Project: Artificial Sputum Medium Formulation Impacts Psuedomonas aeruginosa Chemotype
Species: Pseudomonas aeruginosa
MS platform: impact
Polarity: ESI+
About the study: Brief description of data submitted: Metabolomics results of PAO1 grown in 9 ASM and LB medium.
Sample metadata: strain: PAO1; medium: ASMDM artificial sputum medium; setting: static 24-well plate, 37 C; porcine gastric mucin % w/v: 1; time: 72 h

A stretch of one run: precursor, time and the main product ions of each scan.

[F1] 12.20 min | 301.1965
121.063 (7); 180.169 (5); 212.229 (5); 240.229 (12); 301.196 (100)

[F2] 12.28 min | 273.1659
159.066 (7); 202.086 (5); 232.062 (12); 273.166 (100)

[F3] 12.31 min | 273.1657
157.080 (5); 160.051 (5); 232.062 (14); 241.153 (5); 273.166 (100)

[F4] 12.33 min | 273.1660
159.073 (9); 232.946 (4); 234.062 (5); 273.166 (100)

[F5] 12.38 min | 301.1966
120.966 (6); 123.079 (5); 159.118 (5); 183.059 (5); 212.241 (6);
242.119 (5); 243.083 (6); 301.196 (100)

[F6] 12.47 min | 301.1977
91.054 (6); 117.068 (5); 146.061 (5); 157.086 (6); 172.072 (5);
240.240 (8); 255.152 (7); 282.219 (8); 299.223 (9); 301.200 (100)

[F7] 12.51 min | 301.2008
124.078 (5); 149.095 (4); 150.141 (6); 160.073 (5); 199.093 (6);
210.077 (4); 243.110 (4); 243.159 (4); 301.203 (100)

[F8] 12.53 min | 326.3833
58.064 (1); 64.975 (1); 85.105 (2); 98.988 (1); 105.001 (1);
137.044 (1); 152.010 (1); 161.021 (1); 163.002 (1); 184.209 (7);
185.212 (1); 186.223 (23); 187.003 (1); 187.228 (4); 189.169 (1);
199.100 (1); 200.083 (1); 229.107 (1); 237.118 (1); 243.155 (1);
253.148 (1); 255.126 (1); 267.154 (1); 268.161 (1); 326.383 (100)

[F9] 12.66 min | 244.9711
80.953 (100); 82.951 (16); 105.000 (67); 124.097 (5); 162.065 (5);
162.922 (4); 184.898 (7); 184.999 (5); 188.079 (5)

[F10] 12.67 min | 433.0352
104.999 (100); 106.003 (3); 187.008 (100); 188.011 (4); 269.017 (18)

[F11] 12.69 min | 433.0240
104.996 (100); 106.000 (2); 187.003 (96); 188.007 (3); 269.010 (21)

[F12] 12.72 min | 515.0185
104.994 (55); 186.999 (100); 188.003 (4); 269.004 (47); 270.007 (4)

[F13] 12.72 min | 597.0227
104.994 (32); 186.999 (100); 188.003 (4); 269.004 (90); 270.007 (9);
351.010 (3); 433.015 (4)

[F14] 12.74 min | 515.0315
104.997 (48); 187.003 (100); 188.008 (6); 269.010 (42); 270.013 (2)

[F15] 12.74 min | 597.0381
104.996 (33); 187.004 (100); 188.007 (4); 269.010 (81); 270.015 (5);
351.018 (3); 433.025 (4)

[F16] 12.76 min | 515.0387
104.998 (53); 187.006 (100); 188.010 (4); 269.015 (43); 270.019 (3)

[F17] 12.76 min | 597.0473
104.998 (29); 187.006 (100); 188.010 (4); 269.014 (94); 270.019 (7);
271.020 (3); 433.030 (3)

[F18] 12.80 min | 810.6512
83.090 (3); 86.103 (10); 146.992 (73); 147.996 (2); 184.085 (14);
185.089 (2); 187.007 (2); 244.968 (2); 247.259 (2); 265.269 (2);
269.018 (3); 467.286 (5); 504.379 (2); 526.363 (2); 605.591 (18);
606.594 (7); 607.594 (2); 625.567 (3); 627.574 (41); 628.578 (19);
629.574 (5); 749.564 (3); 750.563 (3); 751.576 (44); 752.581 (22);
753.587 (4); 808.643 (5); 810.651 (100)

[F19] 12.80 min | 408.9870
80.953 (9); 96.927 (2); 104.999 (100); 106.003 (4); 120.014 (2);
150.113 (3); 162.061 (22); 162.962 (6); 163.045 (9); 163.064 (3);
164.038 (14); 187.007 (60); 189.059 (2); 214.091 (2); 244.972 (14);
246.971 (5); 247.115 (2); 252.140 (3); 269.015 (16); 269.056 (2);
307.267 (2); 350.037 (2); 407.371 (2)

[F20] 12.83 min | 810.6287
86.099 (10); 146.987 (96); 148.991 (2); 184.080 (13); 247.252 (2);
267.276 (2); 269.008 (2); 469.287 (2); 605.574 (20); 606.575 (8);
607.578 (3); 625.551 (2); 627.557 (35); 628.558 (19); 629.563 (6);
749.538 (2); 751.553 (42); 752.556 (22); 753.563 (4); 808.611 (6);
810.629 (100)

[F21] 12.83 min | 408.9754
80.951 (4); 104.996 (100); 120.006 (4); 128.961 (3); 161.023 (3);
162.056 (16); 162.957 (5); 163.041 (3); 163.174 (3); 164.036 (13);
164.957 (4); 165.039 (3); 167.013 (3); 184.080 (3); 187.002 (61);
188.006 (5); 209.166 (3); 224.137 (3); 228.993 (4); 236.107 (3);
243.169 (3); 244.962 (23); 246.962 (6); 247.103 (3); 265.113 (3);
267.165 (3); 269.010 (4); 270.014 (6)

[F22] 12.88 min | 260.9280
96.923 (8); 98.917 (7); 129.057 (7); 133.975 (7); 146.055 (7);
147.066 (13); 175.063 (100); 176.063 (31); 188.073 (19); 189.087 (8);
190.084 (7); 204.113 (7)

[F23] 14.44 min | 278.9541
96.960 (6); 98.975 (100); 99.977 (12); 104.989 (5); 105.033 (19);
111.983 (8); 128.959 (6); 131.045 (7); 131.949 (7); 132.958 (10);
136.035 (6); 136.928 (9); 149.976 (6); 157.894 (6); 158.976 (7);
158.999 (9); 160.987 (7); 195.013 (7); 202.911 (7); 205.101 (6);
220.968 (6)
